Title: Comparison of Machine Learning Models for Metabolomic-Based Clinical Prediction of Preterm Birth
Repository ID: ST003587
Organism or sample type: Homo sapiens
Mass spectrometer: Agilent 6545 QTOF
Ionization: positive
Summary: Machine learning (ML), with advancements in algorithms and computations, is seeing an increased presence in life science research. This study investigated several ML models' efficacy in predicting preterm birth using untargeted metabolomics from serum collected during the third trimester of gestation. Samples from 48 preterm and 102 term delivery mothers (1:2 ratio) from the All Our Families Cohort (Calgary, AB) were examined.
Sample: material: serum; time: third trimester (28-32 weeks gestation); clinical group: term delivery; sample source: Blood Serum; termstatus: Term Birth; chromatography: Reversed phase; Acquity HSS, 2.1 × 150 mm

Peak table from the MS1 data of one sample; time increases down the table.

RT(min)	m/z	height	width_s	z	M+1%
3.61	132.102	1.2e3	5	-	-
3.61	109.041	9.1e2	5	-	-
3.62	345.150	6.2e3	5	1	14
3.62	168.100	1.7e3	4	-	-
3.62	259.078	1.1e3	4	-	-
3.62	142.158	8.5e2	4	-	-
3.62	242.138	8.0e2	4	-	-
3.62	194.079	1.1e3	4	-	-
3.63	208.094	5.0e3	3	-	-
3.63	216.123	9.6e2	3	-	-
3.63	393.198	9.0e2	5	-	-
3.63	515.281	8.7e2	3	-	-
3.63	316.210	1.0e3	3	-	-
3.64	189.123	5.2e3	3	1	10
3.64	275.135	1.3e3	10	1	20
3.64	142.133	1.1e3	3	-	-
3.64	437.224	1.0e3	3	-	-
3.66	208.133	3.3e3	4	-	-
3.66	185.105	9.8e2	4	-	-
3.67	198.044	6.5e3	3	-	-
3.67	245.099	5.4e3	8	-	-
3.67	117.549	2.7e3	3	-	-
3.67	76.523	1.4e3	4	-	-
3.67	171.099	1.3e3	4	-	-
3.67	97.537	8.0e2	4	-	-
3.67	198.083	3.0e3	3	2	15
3.67	96.080	1.6e3	4	-	-
3.67	133.064	1.3e3	3	-	-
3.67	153.578	1.1e3	2	-	-
3.67	311.126	1.0e3	3	-	-
3.68	125.536	1.0e3	4	-	-
3.68	124.007	8.3e2	5	-	-
3.68	413.214	2.2e3	6	1	27
3.68	219.083	1.1e3	4	-	-
3.69	300.133	3.3e3	8	-	-
3.69	222.075	1.2e3	3	-	-
3.69	155.154	1.1e3	5	-	-
3.69	531.313	8.7e2	2	-	-
3.70	303.140	4.8e3	5	-	-
3.70	255.170	4.7e3	3	1	14
3.70	158.096	2.5e3	6	1	16
3.70	184.097	1.4e3	3	-	-
3.70	344.156	1.2e3	3	-	-
3.71	287.159	1.5e3	5	2	33
3.71	300.201	6.5e3	3	1	12
3.71	238.104	1.6e3	4	-	-
3.71	367.126	1.2e3	3	-	-
3.71	321.127	8.7e2	3	-	-
3.72	213.110	5.3e3	5	1	10
3.72	283.174	4.2e3	3	-	-
3.72	161.064	3.3e3	4	2	19
3.72	209.137	3.6e3	3	1	10
3.72	200.164	1.0e3	3	-	-
3.72	114.055	8.1e2	4	-	-
3.73	163.073	3.5e3	4	1	11
3.73	81.017	3.3e3	4	-	-
3.73	102.032	1.6e3	4	-	-
3.73	110.536	1.6e3	4	-	-
3.73	180.577	1.4e3	2	-	-
3.73	130.029	1.4e3	3	-	-
3.73	226.164	8.7e2	3	-	-
3.73	225.043	3.9e3	4	1	10
3.73	207.062	3.7e3	6	1	12
3.73	122.045	3.2e3	3	-	-
3.73	131.049	2.3e3	4	-	-
3.73	297.130	2.3e3	8	-	-
3.73	142.054	1.8e3	2	-	-
3.73	160.064	1.2e3	3	-	-
3.73	136.046	8.7e2	4	-	-
3.74	240.120	6.2e3	4	-	-
3.74	169.086	2.5e3	5	-	-
3.74	187.096	1.4e3	8	-	-
3.74	151.078	1.2e3	2	-	-
3.75	193.094	6.0e3	4	1	8
3.75	200.089	1.8e3	3	-	-
3.75	243.054	9.1e2	6	-	-
3.76	653.361	2.6e3	4	-	-
3.76	273.130	1.4e3	5	-	-
3.76	352.222	1.0e3	3	-	-
3.76	284.182	8.0e2	6	-	-
3.77	159.112	5.4e3	3	1	9
3.77	365.175	1.0e3	7	-	-
3.77	129.102	3.0e3	3	-	-
3.77	330.177	2.8e3	3	1	18
3.78	180.099	6.0e3	4	-	-
3.78	359.166	5.1e3	4	1	15
3.78	239.138	2.0e3	4	-	-
3.78	451.120	1.3e3	4	-	-
3.78	167.106	9.3e2	14	-	-
3.79	155.106	4.2e3	3	-	-
3.79	343.031	1.5e3	3	-	-
3.79	257.045	1.3e3	4	-	-
3.79	190.083	1.9e3	4	-	-
3.80	239.088	3.5e3	7	-	-
3.80	171.112	5.4e3	3	1	10
3.80	144.101	3.6e3	4	-	-
3.80	448.240	1.8e3	9	1	25
3.80	556.308	1.7e3	9	-	-
3.80	133.538	1.2e3	5	-	-
3.80	804.433	1.1e3	4	1	50
3.81	617.313	2.6e3	5	1	31
3.81	125.107	1.7e3	4	-	-
3.81	472.218	1.2e3	3	2	54
3.81	520.261	9.6e2	6	-	-
3.81	432.209	8.6e2	4	-	-
3.81	475.226	8.4e2	3	2	50
3.82	315.147	3.7e3	3	3	42
3.82	344.157	8.6e2	4	-	-
3.82	165.091	7.9e2	3	-	-
3.82	589.319	3.7e3	16	-	-
3.82	178.083	3.5e3	4	-	-
3.82	464.235	2.8e3	3	2	38
3.82	501.266	1.3e3	10	1	28
3.82	905.480	8.5e2	3	1	47
3.83	271.114	4.0e3	10	-	-
3.83	483.256	3.4e3	15	1	26
3.83	102.091	3.1e3	4	-	-
3.83	160.169	9.5e2	4	-	-
3.83	197.127	1.2e3	3	-	-
3.84	243.083	3.3e3	6	1	13
3.84	139.075	1.5e3	5	-	-
3.84	111.080	1.2e3	6	-	-
3.84	291.131	1.1e3	5	-	-
3.84	174.149	1.1e3	3	-	-
3.84	152.107	1.1e3	4	-	-
3.84	575.302	1.0e3	6	1	35
3.84	361.172	9.1e2	4	-	-
3.85	188.070	5.3e3	3	1	13
3.85	529.292	1.6e3	17	-	-
3.85	290.158	1.2e3	4	-	-
3.85	146.059	1.1e3	4	-	-
3.85	97.065	1.1e3	7	-	-
3.87	307.128	2.2e3	8	-	-
3.87	505.300	1.9e3	11	-	-
3.87	101.950	1.3e3	64	-	-
3.87	389.177	8.6e2	6	-	-
3.87	225.073	5.1e3	12	-	-
3.87	215.088	4.9e3	3	-	-
3.87	285.129	3.0e3	7	1	16
3.87	294.132	1.6e3	6	-	-
3.87	202.180	1.6e3	3	-	-
3.87	237.109	1.3e3	3	-	-
3.87	524.282	1.1e3	3	1	29
3.87	203.044	9.2e2	3	-	-
3.87	168.018	8.7e2	4	-	-
3.88	185.115	2.0e3	4	-	-
3.88	122.054	1.3e3	8	-	-
3.88	123.091	8.1e2	3	-	-
3.89	253.154	6.3e3	3	1	15
3.89	196.094	5.4e3	3	-	-
3.89	138.091	2.9e3	3	-	-
3.89	257.135	2.3e3	7	1	18
3.89	156.102	1.2e3	5	-	-
3.90	193.046	5.5e3	5	1	8
3.90	171.065	2.5e3	5	-	-
3.90	215.025	8.5e2	11	-	-
3.90	233.126	4.2e3	3	-	-
3.90	191.044	1.3e3	3	-	-
3.90	308.109	9.5e2	3	-	-
3.90	446.225	8.5e2	20	-	-
3.90	250.082	8.4e2	6	-	-
3.91	258.206	2.7e3	3	1	17
3.91	240.158	8.5e2	3	-	-
3.92	359.166	6.0e3	5	-	-
3.92	330.177	2.1e3	3	1	22
3.92	246.169	5.5e3	4	1	13
3.92	179.127	3.2e3	3	1	9
3.92	301.125	1.4e3	17	-	-
3.92	197.128	1.1e3	3	-	-
3.93	144.101	5.0e3	3	1	7
3.93	404.214	3.9e3	8	1	17
3.93	125.107	1.9e3	4	-	-
3.93	225.159	1.5e3	4	-	-
3.93	208.094	1.4e3	4	-	-
3.93	295.131	1.4e3	3	-	-
3.93	88.039	1.3e3	4	-	-
3.93	393.245	9.3e2	3	-	-
3.93	244.121	8.3e2	11	-	-
3.93	490.250	2.3e3	5	-	-
3.93	190.083	2.2e3	3	-	-
3.93	650.312	1.8e3	3	1	30
3.93	521.294	9.3e2	10	1	29
3.93	101.059	7.9e2	5	-	-
3.94	125.059	6.2e3	3	1	10
3.94	289.124	4.6e3	4	1	12
3.94	191.029	2.4e3	4	-	-
3.94	147.040	2.3e3	4	-	-
3.94	445.231	8.1e2	5	-	-
3.94	194.117	2.2e3	4	-	-
3.94	265.153	1.5e3	3	-	-
3.95	195.063	2.8e3	8	-	-
3.95	77.038	1.4e3	4	-	-
3.95	126.530	9.4e2	4	-	-
3.95	105.033	5.9e3	3	1	10
3.95	206.012	4.1e3	3	1	9
3.95	176.068	2.2e3	4	-	-
3.95	247.078	2.1e3	4	-	-
3.95	327.200	2.1e3	3	1	13
3.95	141.034	1.6e3	2	-	-
3.95	303.133	1.4e3	4	-	-
